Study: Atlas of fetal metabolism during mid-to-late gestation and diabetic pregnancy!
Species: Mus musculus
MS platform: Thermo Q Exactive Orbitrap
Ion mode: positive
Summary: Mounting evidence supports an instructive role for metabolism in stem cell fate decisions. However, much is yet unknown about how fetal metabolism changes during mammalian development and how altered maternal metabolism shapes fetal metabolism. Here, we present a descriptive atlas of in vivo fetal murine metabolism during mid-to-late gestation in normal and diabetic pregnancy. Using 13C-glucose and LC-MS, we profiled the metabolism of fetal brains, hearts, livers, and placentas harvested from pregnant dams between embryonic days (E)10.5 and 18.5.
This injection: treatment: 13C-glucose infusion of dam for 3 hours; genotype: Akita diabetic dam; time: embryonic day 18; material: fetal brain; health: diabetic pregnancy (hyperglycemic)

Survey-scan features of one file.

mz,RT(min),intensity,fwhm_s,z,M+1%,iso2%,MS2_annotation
332.561,7.54,1.1e6,18,2,33,-,
293.145,7.54,8.0e5,18,1,20,23,C10H21N4O6+
151.090,7.54,5.6e5,21,-,-,-,
130.050,7.59,1.5e7,21,1,14,-,
104.071,7.59,5.4e6,9,-,-,-,
133.061,7.59,3.3e6,21,1,9,-,
150.086,7.59,2.5e6,21,-,-,-,
147.056,7.59,1.5e6,21,-,-,-,
147.029,7.59,1.2e6,24,-,-,-,
148.073,7.59,9.3e5,21,-,-,-,
147.070,7.59,8.8e5,12,-,-,-,
147.125,7.59,5.9e5,24,-,-,-,
84.045,7.59,4.4e5,15,-,-,-,
101.071,7.59,3.0e5,27,-,-,-,
146.092,7.64,1.7e6,18,-,-,-,
147.097,7.64,1.1e6,18,-,-,-,
86.060,7.64,8.1e5,9,-,-,-,
160.108,7.64,7.2e5,18,-,-,-,
190.118,7.64,4.7e5,27,-,-,-,
278.124,7.64,4.6e5,15,1,13,-,
148.060,7.64,4.5e5,15,-,-,-,
147.053,7.64,3.2e5,15,-,-,-,
446.186,7.69,9.4e5,21,1,16,-,
104.043,7.69,5.2e5,12,-,-,-,
104.098,7.69,3.1e5,9,-,-,-,
150.066,7.69,3.0e5,12,-,-,-,
105.074,7.74,9.7e6,12,-,-,-,
308.090,7.79,8.7e6,26,1,11,4,
87.045,7.79,5.5e6,15,1,11,6,
104.099,7.79,1.3e6,18,1,11,5,
104.083,7.79,1.2e6,15,1,11,7,
104.057,7.79,3.8e5,21,1,14,19,
104.071,7.84,1.0e8,21,1,0,7,
106.050,7.84,1.1e6,12,-,-,-,
207.134,7.84,5.5e5,18,-,-,-,
87.064,7.84,5.0e5,21,-,-,-,
105.068,7.84,4.0e5,24,-,-,-,
88.067,7.84,2.8e5,18,-,-,-,
105.074,7.89,1.1e7,15,-,-,-,
87.045,7.89,5.6e6,12,1,11,6,
288.074,7.89,1.4e6,27,1,24,16,C8H18NO8S+
104.043,7.89,1.1e6,18,1,9,-,
190.071,7.89,8.4e5,24,1,11,-,
104.067,7.89,7.4e5,18,-,-,-,
294.094,7.89,4.8e5,24,-,-,-,
216.063,7.93,6.2e6,24,1,5,2,
315.158,7.93,1.7e6,33,1,17,9,
491.156,7.93,6.3e5,21,1,15,-,
184.056,7.93,4.4e5,21,-,-,-,
399.128,7.98,1.6e6,18,1,10,-,
184.101,7.98,1.5e6,43,1,4,-,
184.040,7.98,6.5e5,30,-,-,-,
104.042,7.98,6.2e5,21,-,-,-,
104.082,7.98,4.9e5,18,-,-,-,
184.043,7.98,4.6e5,15,-,-,-,
148.060,8.03,2.6e7,24,-,-,-,glutamic acid; C5H9NO4 [M+H]+
367.139,8.03,2.3e7,18,1,11,2,C10H29N2O8P2+
149.064,8.03,6.5e6,24,-,-,-,
150.067,8.03,6.2e6,24,-,-,-,
184.066,8.03,2.1e6,27,-,-,-,
184.005,8.03,2.0e6,18,1,5,-,
184.082,8.03,2.0e6,21,-,-,-,
76.040,8.03,1.2e6,21,-,-,-,
184.098,8.03,1.2e6,21,1,5,-,
185.071,8.03,1.0e6,24,-,-,-,
184.084,8.03,8.5e5,21,-,-,-,
184.087,8.03,3.5e5,22,-,-,-,
184.073,8.08,3.4e8,24,1,6,1,C5H15NO4P+
151.070,8.08,1.4e6,24,-,-,-,
395.160,8.08,7.8e5,27,1,12,-,
427.105,8.08,4.8e5,21,1,14,-,
152.074,8.08,4.2e5,21,1,16,-,
148.108,8.08,3.0e5,15,-,-,-,
124.999,8.08,3.0e5,24,-,-,-,
102.055,8.08,2.9e5,27,-,-,-,
359.168,8.13,5.5e5,19,1,14,-,
301.126,8.13,4.3e5,16,-,-,-,
168.044,8.13,3.5e5,19,-,-,-,
104.060,8.13,2.8e5,24,-,-,-,
118.061,8.19,5.2e6,22,1,4,-,
399.144,8.19,2.7e6,25,1,16,4,S-adenosyl-L-methionine; C15H22N6O5S [M+H]+
184.008,8.19,2.1e6,33,-,-,-,
206.055,8.19,6.5e5,28,-,-,-,
381.102,8.19,4.1e5,16,1,20,-,
176.055,8.24,1.9e7,19,1,7,1,
176.103,8.24,9.8e6,25,1,9,2,
158.045,8.24,2.4e6,19,1,6,-,
159.076,8.24,1.6e6,22,1,9,-,
162.076,8.24,9.6e5,16,1,8,44,
184.137,8.24,7.1e5,22,-,-,-,
134.045,8.29,6.1e6,22,1,13,7,C4H7NO4 [M+H]+
262.050,8.29,2.4e6,44,1,4,3,
198.037,8.29,4.3e5,19,-,-,-,
245.061,8.34,6.9e5,16,-,-,-,
245.113,8.34,4.2e5,19,1,18,-,
489.114,8.39,3.8e6,16,1,15,4,Citicoline; C14H26N4O11P2 [M+H]+
173.021,8.39,1.4e6,19,1,12,7,
360.149,8.39,2.8e5,28,1,22,-,
325.042,8.50,4.2e5,16,1,11,-,
276.118,8.50,4.0e5,19,1,18,-,
184.044,8.50,3.2e5,25,-,-,-,
212.043,8.55,9.8e6,19,1,4,1,
428.036,8.55,4.7e6,19,1,13,3,
608.088,8.55,1.1e6,19,1,23,11,
231.097,8.55,9.2e5,16,1,10,-,
423.078,8.55,6.0e5,13,-,-,-,
625.114,8.55,4.7e5,19,1,22,12,
423.130,8.55,3.8e5,13,-,-,-,
639.071,8.55,3.5e5,13,1,17,-,
126.103,8.61,4.2e6,25,1,6,-,C6H12N3+
192.032,8.61,2.3e6,19,1,12,5,
109.076,8.61,7.6e5,22,1,16,-,
191.066,8.61,3.3e5,19,-,-,-,
195.042,8.61,3.2e5,19,-,-,-,
353.061,8.66,8.5e5,16,1,6,-,
569.055,8.71,3.5e5,19,1,13,-,
325.092,8.76,3.1e5,22,1,9,-,
400.144,8.76,3.0e5,31,-,-,-,
142.026,8.81,2.3e7,28,1,2,1,
156.077,8.81,4.4e6,62,1,7,-,C6H9N3O2 [M+H]+
424.064,8.81,1.6e6,22,1,7,3,
565.083,8.81,6.5e5,15,1,10,-,
706.102,8.81,3.2e5,12,1,11,-,
283.045,8.87,3.8e6,25,1,4,2,C4H17N2O8P2+
353.113,8.92,1.2e6,25,1,10,4,
276.155,8.92,4.7e5,15,1,16,-,
234.077,8.92,3.8e5,18,1,7,-,
223.074,8.97,1.2e6,18,1,8,4,
268.102,8.97,6.2e5,18,1,10,-,C9H18NO8+
338.076,8.97,4.4e5,18,1,10,-,
120.066,8.97,3.8e5,12,-,-,-,
308.090,9.02,4.4e6,34,1,11,4,
219.026,9.02,5.6e5,22,1,7,7,
324.058,9.02,3.1e5,22,1,9,-,
203.052,9.07,9.3e6,22,1,7,1,
244.079,9.07,2.4e6,22,1,8,1,
383.115,9.07,1.5e6,18,1,13,3,
171.113,9.07,1.4e6,43,1,9,-,C8H15N2O2+
198.097,9.12,4.1e6,18,1,6,1,
279.047,9.12,3.8e5,12,-,-,-,
402.055,9.12,2.8e5,22,1,21,16,
212.095,9.17,2.0e7,157,1,7,5,C7H18NO4S+
447.067,9.17,1.1e6,19,1,11,3,C11H21N4O11P2+
194.084,9.23,4.1e5,469,-,-,-,
278.063,9.23,3.0e5,28,1,18,13,
243.026,9.23,3.0e5,25,1,20,15,
261.037,9.28,6.1e5,19,1,17,10,
205.155,9.33,5.0e5,22,1,8,-,C9H21N2O3+
191.066,9.33,3.4e5,19,1,8,-,
291.129,9.43,3.5e5,19,1,30,15,
584.088,9.49,4.0e5,19,1,37,25,
104.107,9.54,2.1e7,13,1,0,-,C5H14NO [M]+
508.002,9.60,3.0e6,23,1,13,4,
105.111,9.60,1.2e6,23,1,2,-,
570.998,9.60,7.7e5,26,1,27,16,
422.035,9.60,4.2e5,23,1,11,-,
529.969,9.60,4.1e5,23,1,26,15,
104.079,9.60,2.9e5,20,-,-,-,
104.107,9.65,2.1e7,16,1,0,-,
175.144,9.65,1.8e6,23,1,8,-,C8H19N2O2+
364.064,9.65,5.0e5,20,1,12,-,
621.318,9.71,3.1e5,49,-,-,-,
242.642,9.71,2.8e5,23,2,22,-,
278.063,9.76,1.1e6,19,1,17,10,
261.037,9.76,6.5e5,23,1,16,9,
709.934,9.76,3.5e5,49,-,-,-,
225.016,9.76,2.8e5,16,1,19,11,
243.026,9.76,2.8e5,19,1,16,10,
243.074,9.81,6.2e5,33,-,-,-,
710.077,9.81,3.5e5,46,-,-,-,
366.150,9.86,2.5e6,16,1,15,3,
305.097,9.92,1.4e7,16,1,13,3,
631.169,9.92,2.3e6,16,1,26,8,C22H32N4NaO16+
327.079,9.92,1.5e6,20,1,13,2,
148.060,9.92,1.2e6,19,1,6,-,C5H9NO4 [M+H]+
408.161,9.92,1.1e6,19,1,18,4,
350.155,9.92,5.4e5,19,1,14,3,
609.187,9.92,4.4e5,13,1,23,-,
621.443,9.92,3.1e5,46,-,-,-,
343.053,9.98,3.5e5,26,1,13,-,
203.150,10.03,2.8e6,23,1,8,-,C8H19N4O2+
309.165,10.20,3.1e5,20,1,14,-,
613.158,10.25,6.2e6,16,1,26,10,
307.083,10.25,2.4e6,16,2,26,-,
635.141,10.25,5.1e5,16,1,25,8,
103.087,10.36,9.6e5,23,1,5,-,
112.087,10.36,7.3e5,54,1,6,-,
263.087,10.36,4.3e5,17,1,10,-,
86.061,10.36,3.3e5,27,1,5,-,
444.031,10.58,4.5e5,23,1,12,3,
502.001,10.58,3.4e5,23,1,12,4,
189.160,10.64,5.0e6,23,1,9,-,C9H21N2O2+
210.061,10.64,5.5e5,17,1,26,20,
215.016,10.70,8.0e5,17,1,25,20,
191.139,10.86,1.3e6,24,1,8,-,
133.097,10.98,5.0e6,28,1,0,3,
116.071,10.98,1.2e6,28,1,8,3,C5H9NO2 [M+H]+
134.100,10.98,4.4e5,28,-,-,-,
115.087,10.98,4.3e5,28,1,7,3,
189.134,11.27,4.3e5,28,1,8,-,Targinine; C7H16N4O2 [M+H]+
161.128,11.38,4.3e6,24,1,8,-,N-Methyllysine; C7H16N2O2 [M+H]+
137.071,11.91,7.5e5,31,1,8,-,
246.181,12.03,2.8e6,24,1,11,1,C11H24N3O3+
358.200,12.08,2.3e6,20,1,12,4,
130.086,12.08,2.0e6,23,1,8,-,C6H12NO2+
169.095,12.08,1.4e6,17,-,-,-,
293.218,12.08,1.3e6,16,1,13,-,
147.094,12.08,3.7e5,10,1,9,-,
147.159,12.08,2.8e5,23,1,9,-,
191.076,12.08,2.8e5,17,1,7,-,
147.113,12.13,3.5e7,23,1,7,-,
147.160,12.19,3.7e5,20,1,7,-,
147.131,12.19,2.9e5,16,1,6,-,
468.182,12.30,4.9e6,17,1,20,4,
789.251,12.30,2.9e5,17,1,32,14,
322.076,12.35,2.1e7,20,1,13,3,C11H16NO10+
665.127,12.35,3.1e6,13,1,25,8,
344.058,12.35,3.0e6,20,1,12,3,C11H15NNaO10+
660.172,12.35,1.2e6,13,1,26,9,C22H34N3O20+
425.139,12.35,8.8e5,16,1,18,4,
304.066,12.35,7.1e5,20,1,11,2,
360.032,12.35,6.9e5,20,1,12,5,
555.146,12.35,4.1e5,20,1,23,5,
339.103,12.35,4.0e5,20,1,15,-,
367.134,12.35,3.9e5,16,1,16,-,
239.139,12.35,3.6e5,493,1,14,-,C12H19N2O3+
492.182,12.35,3.5e5,13,1,26,-,
175.119,12.58,3.4e7,31,1,8,1,Arginine; C6H14N4O2 [M+H]+
176.116,12.63,4.9e5,31,1,11,1,
175.094,12.63,3.1e5,17,1,8,-,
197.101,12.68,2.9e5,24,1,7,-,C6H14N4NaO2+
175.057,12.74,2.9e5,34,1,7,-,
189.134,13.09,1.6e6,28,1,8,-,Homoarginine; C7H16N4O2 [M+H]+
168.946,16.40,8.0e5,21,-,-,-,
318.899,16.52,2.9e5,28,1,3,2,
234.077,16.58,3.8e5,274,1,7,-,C7H17NNaO4S+
274.910,16.58,3.2e5,28,1,3,-,
128.953,16.63,3.1e6,24,1,1,1,
168.946,16.63,1.6e6,17,1,1,1,
234.917,16.63,5.8e5,31,1,2,1,
296.917,16.63,3.8e5,31,1,3,-,
144.927,16.75,2.4e6,10,1,2,10,
184.920,16.80,7.7e5,17,-,-,-,
78.956,16.80,6.0e5,14,-,-,-,
94.930,16.91,1.4e6,10,-,-,-,
78.956,16.91,7.9e5,24,-,-,-,
200.894,16.91,6.5e5,21,-,-,-,
160.901,16.97,4.0e6,28,1,1,15,
216.867,17.03,5.7e5,28,-,-,-,
260.857,17.03,3.0e5,24,1,3,21,
298.813,17.03,3.0e5,28,-,-,-,
176.875,17.09,5.3e6,21,1,1,22,
94.930,17.09,2.7e6,21,-,-,-,
250.051,17.09,1.4e6,59,1,6,8,C7H17KNO4S+
138.919,17.09,7.1e5,28,1,1,16,
276.831,17.09,4.6e5,21,-,-,-,
96.928,17.09,4.3e5,24,-,-,-,
212.095,22.92,8.2e6,342,1,7,5,C7H18NO4S+
276.195,22.92,8.1e5,27,1,20,2,C17H26NO2+
234.077,22.97,4.2e5,37,1,7,13,
202.180,23.19,5.4e5,41,1,12,-,4-Hydroxy-1-(2-hydroxyethyl)-2;2;6;6-tetramethylpiperidine; C11H23NO2 [M+H]+
274.273,23.19,3.2e5,17,1,17,-,
171.149,25.36,3.0e5,270,-,-,-,
